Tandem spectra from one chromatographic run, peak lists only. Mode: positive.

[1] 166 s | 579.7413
- top, above 60% of base peak: 232.141,535.245,579.746
- high, 25-60%: 235.118,385.182,434.194
- mid, 5-25%: 110.075,207.124,233.148,247.110,251.112,275.101,347.165,364.195,390.130,435.199,536.249,570.739

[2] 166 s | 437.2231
- top, above 60% of base peak: 175.121,184.110,373.205
- high, 25-60%: 156.078,159.079,173.095,185.094,195.077,203.104,212.105,222.080,231.092,266.149,276.150,278.114,290.143,403.226,419.212

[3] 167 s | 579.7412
- top, above 60% of base peak: 232.138,235.120,535.244,579.740
- high, 25-60%: 166.066,207.124,229.156,385.184,434.198
- mid, 5-25%: 110.076,158.092,233.142,247.107,251.113,276.109,364.198,536.244,538.233

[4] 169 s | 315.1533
- top, above 60% of base peak: 134.099
- mid, 5-25%: 110.076,116.076,117.077,134.064,152.078,162.057,200.133,224.034,241.118,242.042,252.043
- low, below 5%: 94.032,130.079,135.110,199.117,211.085,236.027

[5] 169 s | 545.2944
- top, above 60% of base peak: 208.062
- high, 25-60%: 162.056
- mid, 5-25%: 101.082,129.105,173.093,185.165,197.129,214.154,230.039,335.117,338.163,339.103,339.139,340.189,425.159,469.028,471.075,487.037

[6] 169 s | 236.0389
- top, above 60% of base peak: 162.057
- mid, 5-25%: 107.056,116.052,122.067,134.065,144.050,146.062,163.059,164.073,165.070,200.002,202.018,210.040,220.030,223.027,228.017,228.052,233.991

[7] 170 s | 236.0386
- top, above 60% of base peak: 162.056
- mid, 5-25%: 116.055,134.064,144.046,163.061,164.075,200.002,210.044,218.014,220.027,228.055,233.988
- low, below 5%: 110.076,174.024,202.022,208.031,208.063,226.037

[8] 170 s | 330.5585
- top, above 60% of base peak: 162.057,282.027
- high, 25-60%: 208.061
- mid, 5-25%: 163.060,228.053,238.037,246.007,256.048,264.016,283.029,300.038
- low, below 5%: 134.066,190.052,202.016,210.043,220.029,254.033,257.050

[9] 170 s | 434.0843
- top, above 60% of base peak: 230.042
- high, 25-60%: 162.057,208.061,282.028
- mid, 5-25%: 190.051,209.063,300.039
- low, below 5%: 163.060,246.010,264.017

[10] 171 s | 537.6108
- top, above 60% of base peak: 208.061,453.059
- high, 25-60%: 162.057,190.051,471.069
- mid, 5-25%: 209.064,282.028,454.062,472.069
- low, below 5%: 163.060,300.040,455.059

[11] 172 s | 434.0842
- top, above 60% of base peak: 230.043
- high, 25-60%: 162.057
- mid, 5-25%: 190.051,208.061,282.028
- low, below 5%: 163.060,300.038

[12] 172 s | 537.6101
- top, above 60% of base peak: 208.061,453.058
- high, 25-60%: 162.057,190.051,471.069
- mid, 5-25%: 209.065,282.028,454.063,472.074
- low, below 5%: 163.059,191.055,455.064

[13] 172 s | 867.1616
- top, above 60% of base peak: 453.059
- high, 25-60%: 471.070
- mid, 5-25%: 208.061,454.062,472.075
- low, below 5%: 455.064

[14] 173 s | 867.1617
- top, above 60% of base peak: 453.059
- high, 25-60%: 471.070
- mid, 5-25%: 208.060,454.062,472.074
- low, below 5%: 455.065

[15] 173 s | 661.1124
- top, above 60% of base peak: 282.028,453.058
- high, 25-60%: 471.072
- mid, 5-25%: 162.055,190.050,208.060,246.008,264.020,283.031,300.036,454.063,472.072
- low, below 5%: 163.059,301.040,453.240,455.067

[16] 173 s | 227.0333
- top, above 60% of base peak: 162.057
- mid, 5-25%: 116.054,134.065,144.049,163.061,174.026,192.033,200.003,202.019,208.029,210.045,220.031
- low, below 5%: 119.052,146.062

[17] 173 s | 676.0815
- top, above 60% of base peak: 469.032
- high, 25-60%: 162.059,208.061
- mid, 5-25%: 110.077,130.091,156.075,190.054,209.067,396.040,397.046,398.053,399.061,423.032,424.033,425.047,451.020,452.018,470.037

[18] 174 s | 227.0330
- top, above 60% of base peak: 162.057
- mid, 5-25%: 116.053,134.061,144.051,163.060,210.043,218.013,220.025
- low, below 5%: 91.060,135.065,136.078,138.967,174.023,174.986,184.004,184.967,208.032,224.030

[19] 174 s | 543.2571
- top, above 60% of base peak: 184.074
- high, 25-60%: 200.141
- mid, 5-25%: 104.114,110.078,162.060,201.141,208.059,228.135,282.020,282.141,297.152,321.140,337.129,453.060
- low, below 5%: 190.051,245.112,298.183,300.156

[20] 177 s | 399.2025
- top, above 60% of base peak: 110.075,136.079,156.080,223.109
- high, 25-60%: 244.044
- mid, 5-25%: 129.108,162.057,173.130,178.090,187.146,199.179,201.125,218.150,224.115,229.115,282.028,319.196,354.204

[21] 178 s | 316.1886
- top, above 60% of base peak: 277.129
- high, 25-60%: 259.119,302.125
- mid, 5-25%: 110.074,137.063,159.114,231.077,233.093,233.139,284.113
- low, below 5%: 86.102,129.105,132.051,140.086,165.075,175.123,230.092,282.031

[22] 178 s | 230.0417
- top, above 60% of base peak: 143.075
- high, 25-60%: 158.098,168.082
- mid, 5-25%: 115.058,117.061,118.070,128.061,130.068,142.069,144.079,154.068,155.067,156.082,157.091,167.074
- low, below 5%: 129.071,146.059,169.082

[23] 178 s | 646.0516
- top, above 60% of base peak: 184.074
- high, 25-60%: 299.121,418.180,644.015
- mid, 5-25%: 136.078,178.086,185.078,208.057,221.096,247.128,257.116,281.114,289.139,300.118,331.151,386.158,419.169
- low, below 5%: 104.113

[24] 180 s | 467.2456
- top, above 60% of base peak: 201.125
- high, 25-60%: 142.087,155.120,196.071
- mid, 5-25%: 96.085,98.102,110.074,128.073,136.078,138.098,147.116,156.121,168.076,183.110,184.098,209.138,214.107,344.198

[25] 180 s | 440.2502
- top, above 60% of base peak: 352.154
- high, 25-60%: 107.055,246.110,253.086,353.159,369.179,423.226,440.251
- mid, 5-25%: 112.116,120.084,147.045,166.065,205.132,206.122,225.095,254.089,370.181,424.235

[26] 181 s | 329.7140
- top, above 60% of base peak: 175.121,240.135
- high, 25-60%: 86.102,120.085,158.095,173.130,212.140,271.176,288.203
- mid, 5-25%: 113.075,116.073,131.085,132.046,141.069,143.121,156.115,159.078,185.166

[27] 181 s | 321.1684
- top, above 60% of base peak: 136.079,223.108
- mid, 5-25%: 86.103,104.058,129.105,130.090,146.065,147.116,160.078,176.071,178.089,201.126,224.112,233.090,249.160,251.105,260.194,277.130

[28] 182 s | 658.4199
- top, above 60% of base peak: 658.424
- mid, 5-25%: 129.110,175.123,201.098,271.175,272.165,311.144,325.220,343.231,370.111
- low, below 5%: 162.057,184.073,185.168,201.122,215.139,258.148,348.131,371.227

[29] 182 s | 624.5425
- top, above 60% of base peak: 622.028
- mid, 5-25%: 184.074,299.122,418.174,623.033
- low, below 5%: 221.092,281.113,289.139,300.129

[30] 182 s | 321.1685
- top, above 60% of base peak: 223.109
- high, 25-60%: 136.079
- mid, 5-25%: 86.099,104.057,129.105,130.088,136.052,146.066,147.114,178.087,188.074,191.081,224.112,251.100,260.193,277.128,319.160,319.206

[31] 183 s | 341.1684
- top, above 60% of base peak: 108.050
- high, 25-60%: 120.086,122.064,126.059,146.063,166.052
- mid, 5-25%: 86.103,107.051,109.051,110.069,116.073,120.050,138.056,139.063,147.115,152.070,251.137,297.145

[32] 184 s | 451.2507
- top, above 60% of base peak: 157.135
- high, 25-60%: 185.129,240.098
- mid, 5-25%: 86.102,129.105,147.114,173.131,195.072,215.139,243.133,258.108,258.143,276.156,277.156,311.134,329.151,371.188,389.236

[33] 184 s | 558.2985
- top, above 60% of base peak: 215.140,439.185
- high, 25-60%: 243.134,422.159
- mid, 5-25%: 147.119,184.076,187.107,197.131,215.092,216.143,225.122,229.115,244.131,268.127,296.198,440.189,496.230,531.314

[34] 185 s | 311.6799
- top, above 60% of base peak: 120.083
- high, 25-60%: 129.107,147.113,176.058,177.100,264.169
- mid, 5-25%: 86.103,110.076,121.085,130.089,162.055,177.048,198.090,227.099,260.195,294.921,295.053,295.093

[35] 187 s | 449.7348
- top, above 60% of base peak: 136.078
- high, 25-60%: 181.098
- mid, 5-25%: 120.083,129.105,137.084,147.115,182.102,183.152,201.119,202.085,211.139,223.107,258.110,298.172,310.178,311.135,364.108,397.203

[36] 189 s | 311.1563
- top, above 60% of base peak: 136.041
- mid, 5-25%: 84.086,96.049,108.050,118.068,120.086,130.068,136.077,137.045,146.065,151.057,221.133,238.041,311.155
- low, below 5%: 170.076,184.012,256.049,265.153

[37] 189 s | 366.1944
- top, above 60% of base peak: 110.075
- mid, 5-25%: 83.068,93.049,104.060,136.088,148.095,166.063,167.120,169.138,172.119,173.125,178.136,181.111,191.090,192.080,209.104,235.116,279.136

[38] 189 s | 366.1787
- top, above 60% of base peak: 110.076,279.134
- high, 25-60%: 172.118,192.077,209.103,217.136,322.185
- mid, 5-25%: 86.102,93.049,104.057,136.087,166.063,181.109,235.121,240.170,278.202,280.135,304.175

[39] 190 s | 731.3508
- top, above 60% of base peak: 110.075,425.232,453.225,731.350
- high, 25-60%: 181.110,279.130,454.227
- mid, 5-25%: 136.082,147.121,209.107,235.115,245.129,343.121,350.183,416.200,417.195,426.225,455.228

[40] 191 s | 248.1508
- top, above 60% of base peak: 225.091
- high, 25-60%: 155.119,226.094
- mid, 5-25%: 84.087,91.057,103.059,107.054,112.117,113.118,131.052,132.059,146.058,156.121,197.100,207.080,210.068,211.070,238.038

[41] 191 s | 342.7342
- top, above 60% of base peak: 244.165
- high, 25-60%: 86.101,130.091,147.116,199.181
- mid, 5-25%: 84.085,129.102,142.089,146.064,156.080,193.089,220.109,226.152,237.136,245.044,266.031,269.059,301.181

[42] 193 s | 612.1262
- top, above 60% of base peak: 266.032,421.068
- high, 25-60%: 439.079
- mid, 5-25%: 146.061,230.011,248.022,267.034,284.042,422.073,440.082
- low, below 5%: 192.064,423.076

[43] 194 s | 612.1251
- top, above 60% of base peak: 266.033,421.068
- mid, 5-25%: 187.145,230.014,248.021,267.038,284.043,422.078,439.078
- low, below 5%: 146.063,174.056,192.068,240.048,285.047,440.084

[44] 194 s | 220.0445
- top, above 60% of base peak: 146.063
- high, 25-60%: 128.054,184.011
- mid, 5-25%: 103.057,115.059,118.072,120.086,130.072,131.087,147.067,185.017,202.000,202.021,204.034,205.988,208.007,210.037,217.990

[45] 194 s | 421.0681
- top, above 60% of base peak: 266.033
- high, 25-60%: 248.024
- mid, 5-25%: 110.076,120.082,146.065,158.096,163.041,175.118,184.010,204.032,220.029,222.045,230.013,238.036,240.052,249.029,256.046,284.041

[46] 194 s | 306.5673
- top, above 60% of base peak: 146.062
- high, 25-60%: 238.040
- mid, 5-25%: 128.052,147.068,174.057,204.035,230.012,240.052,248.027,266.031,284.044
- low, below 5%: 110.074,129.053,186.024,202.019,222.042,239.043,256.050

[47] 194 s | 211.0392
- top, above 60% of base peak: 146.063
- high, 25-60%: 128.051
- mid, 5-25%: 120.085,132.045,147.066,162.057,176.984,184.007,186.023,202.015
- low, below 5%: 85.096,91.058,119.076,129.049,170.965,174.984,186.005,203.021

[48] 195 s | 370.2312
- top, above 60% of base peak: 110.075
- high, 25-60%: 156.080,324.227
- mid, 5-25%: 83.065,91.059,95.065,146.064,183.148,240.052,266.031,306.212,325.231,370.229
- low, below 5%: 84.080,111.078,129.104,265.139,282.143

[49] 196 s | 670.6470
- top, above 60% of base peak: 299.125,317.137
- high, 25-60%: 175.077
- mid, 5-25%: 173.130,184.075,185.128,193.088,213.157,249.135,257.092,281.110,300.137,301.136,318.141,335.148,418.186,419.182,479.187

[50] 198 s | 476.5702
- top, above 60% of base peak: 120.084,157.136,219.149
- high, 25-60%: 185.129,247.145,249.108,251.124,351.084
- mid, 5-25%: 86.103,110.074,121.089,136.079,158.139,175.119,186.131,252.110,352.086,417.221

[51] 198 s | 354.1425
- top, above 60% of base peak: 130.068,150.058,152.073
- high, 25-60%: 134.062,163.087,207.076,249.099
- mid, 5-25%: 110.074,122.065,136.081,151.058,250.103,263.117,275.119,279.109,280.117,281.129,293.127

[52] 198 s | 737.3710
- top, above 60% of base peak: 737.378
- mid, 5-25%: 175.078,175.118,184.071,205.098,218.097,227.178,231.119,246.093,335.211,345.171,346.153,376.204,398.669,402.225,416.198,418.203,644.001

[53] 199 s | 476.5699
- top, above 60% of base peak: 120.084,157.135,219.151
- high, 25-60%: 185.129,247.144,417.217
- mid, 5-25%: 86.102,110.075,175.120,185.167,220.151,249.111,251.127,284.196,303.177,335.155,351.085,367.135

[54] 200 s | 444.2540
- top, above 60% of base peak: 214.047
- high, 25-60%: 110.076,158.097,186.089,253.141
- mid, 5-25%: 120.084,136.082,141.074,143.122,159.093,183.149,197.127,212.105,215.140,226.119,271.175,281.132,442.196

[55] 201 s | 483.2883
- top, above 60% of base peak: 253.141
- mid, 5-25%: 135.118,136.080,156.083,187.147,195.081,206.118,213.087,251.123,254.147
- low, below 5%: 107.054,138.070,175.120,181.097,183.152,196.075,212.094,318.218

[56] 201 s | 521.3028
- top, above 60% of base peak: 157.136,185.130
- high, 25-60%: 157.103,169.136,185.092,197.128,272.159,385.728,519.261
- mid, 5-25%: 147.114,173.130,175.121,201.125,265.118,293.147,360.196,367.200,473.282

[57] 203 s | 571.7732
- top, above 60% of base peak: 257.113
- high, 25-60%: 211.141,215.107,418.182
- mid, 5-25%: 112.047,129.105,183.155,229.153,243.134,244.122,254.158,289.139,299.119,330.178,358.215,386.149,387.141,569.289

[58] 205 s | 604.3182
- top, above 60% of base peak: 206.118
- high, 25-60%: 150.094,180.104,275.175,520.279,550.291
- mid, 5-25%: 162.094,198.113,207.121,234.133,277.191,366.216,384.228,425.241,521.282,532.279,551.292,604.323

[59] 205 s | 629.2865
- top, above 60% of base peak: 257.113
- high, 25-60%: 215.104,418.179
- mid, 5-25%: 146.084,154.054,216.105,228.135,230.105,235.108,258.116,289.137,290.142,299.124,400.164,409.170,419.181,436.189,627.322

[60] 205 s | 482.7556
- top, above 60% of base peak: 187.145,215.139
- mid, 5-25%: 112.088,129.107,136.078,147.116,156.080,175.120,188.147,211.141,213.089,216.145,229.156,239.140,251.106,319.147,425.214,481.243

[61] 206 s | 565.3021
- top, above 60% of base peak: 199.180
- high, 25-60%: 227.177
- mid, 5-25%: 86.104,116.075,129.107,136.079,147.114,200.185,272.120,276.155,284.153,284.196,299.124,519.250,563.232
- low, below 5%: 219.138,377.179,409.089

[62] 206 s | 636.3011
- top, above 60% of base peak: 185.130
- high, 25-60%: 157.136,284.197,634.334
- mid, 5-25%: 147.080,185.166,186.131,219.151,239.172,247.141,263.136,265.107,285.202,431.269,513.198,550.296,580.306,598.306

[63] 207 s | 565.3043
- top, above 60% of base peak: 199.184
- mid, 5-25%: 86.103,101.076,136.080,159.119,182.079,187.092,215.145,227.177,228.184,229.115,284.195,286.183,293.137,306.147,323.101,323.130,368.161

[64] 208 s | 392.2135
- top, above 60% of base peak: 98.102,199.145
- high, 25-60%: 120.086,155.120,158.096,187.145
- mid, 5-25%: 91.060,99.105,103.060,111.079,132.086,136.078,142.125,171.154,175.122,180.106,181.140,263.047

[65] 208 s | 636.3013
- top, above 60% of base peak: 634.327
- high, 25-60%: 185.130,284.198
- mid, 5-25%: 157.133,172.104,175.120,213.129,219.150,247.142,263.136,281.152,431.260,440.222,484.268,550.293,580.292,616.315,621.309

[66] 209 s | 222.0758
- top, above 60% of base peak: 134.064,144.048,162.057
- high, 25-60%: 116.053
- mid, 5-25%: 89.044,106.074,107.055,120.085,135.065,145.052,148.041,163.060,192.032
- low, below 5%: 133.054,144.103,173.133,196.990,206.123

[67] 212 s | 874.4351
- top, above 60% of base peak: 612.305
- high, 25-60%: 214.121,263.138,300.129,313.187,399.199,595.279,874.443
- mid, 5-25%: 186.126,187.131,314.188,427.231,428.236,501.277,596.292,613.309,614.311,661.325

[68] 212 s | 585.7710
- top, above 60% of base peak: 215.104,257.113,299.123
- mid, 5-25%: 146.084,201.124,216.106,235.108,258.116,260.106,281.117,289.143,300.123,331.148,332.122,350.130,445.202,463.218,568.304

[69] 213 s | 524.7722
- top, above 60% of base peak: 129.106
- high, 25-60%: 157.100,175.122,435.271
- mid, 5-25%: 102.059,158.101,201.128,226.083,230.075,233.167,244.091,271.177,286.142,288.203,359.117,395.150,412.178,436.274

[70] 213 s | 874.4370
- top, above 60% of base peak: 612.309,874.437
- high, 25-60%: 214.119,263.139,313.186,501.276,595.281
- mid, 5-25%: 186.125,300.128,382.171,399.199,427.230,484.249,496.205,513.246,578.253,613.316,661.334

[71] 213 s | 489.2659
- top, above 60% of base peak: 199.146
- high, 25-60%: 116.076,120.084
- mid, 5-25%: 88.083,110.078,136.081,137.063,145.064,155.120,171.152,200.149,227.139,228.145,263.138
- low, below 5%: 98.100,156.080,307.164,345.144

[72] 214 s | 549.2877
- top, above 60% of base peak: 223.146
- high, 25-60%: 120.085,251.139,263.138
- mid, 5-25%: 86.104,110.079,116.073,129.105,136.081,144.065,147.114,171.115,173.130,185.089,186.060,186.093,204.136,215.140

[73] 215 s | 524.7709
- top, above 60% of base peak: 129.105
- high, 25-60%: 157.102,175.120,286.131,435.267
- mid, 5-25%: 86.102,136.077,147.078,155.084,171.145,177.059,201.125,215.139,226.075,229.117,266.119,341.105,523.246

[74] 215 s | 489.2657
- top, above 60% of base peak: 199.146
- high, 25-60%: 227.139
- mid, 5-25%: 116.072,120.085,123.047,136.079,142.124,145.062,171.150,200.150,201.123,219.072,226.118,263.136,283.132,290.131,307.167,376.184

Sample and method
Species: Mus musculus
Acquired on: maXis 4G
Study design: Mice were gavaged with vehicle or bile acids (glycocholic, taurocholic, a mix of novel phenylalanocholic, leucocholic and tyrosocholic acids, and PLT). Feces, blood and gut and liver tissues were sampled to follow bile acid metabolism and distribution.
Preparation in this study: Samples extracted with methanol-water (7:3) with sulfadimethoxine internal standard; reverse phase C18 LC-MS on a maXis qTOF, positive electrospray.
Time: time point 2
Extract: methanol-water (7:3)
Material: feces
Treatment: glycocholic acid gavage
Study: Bile acids gavage experiment
Accession: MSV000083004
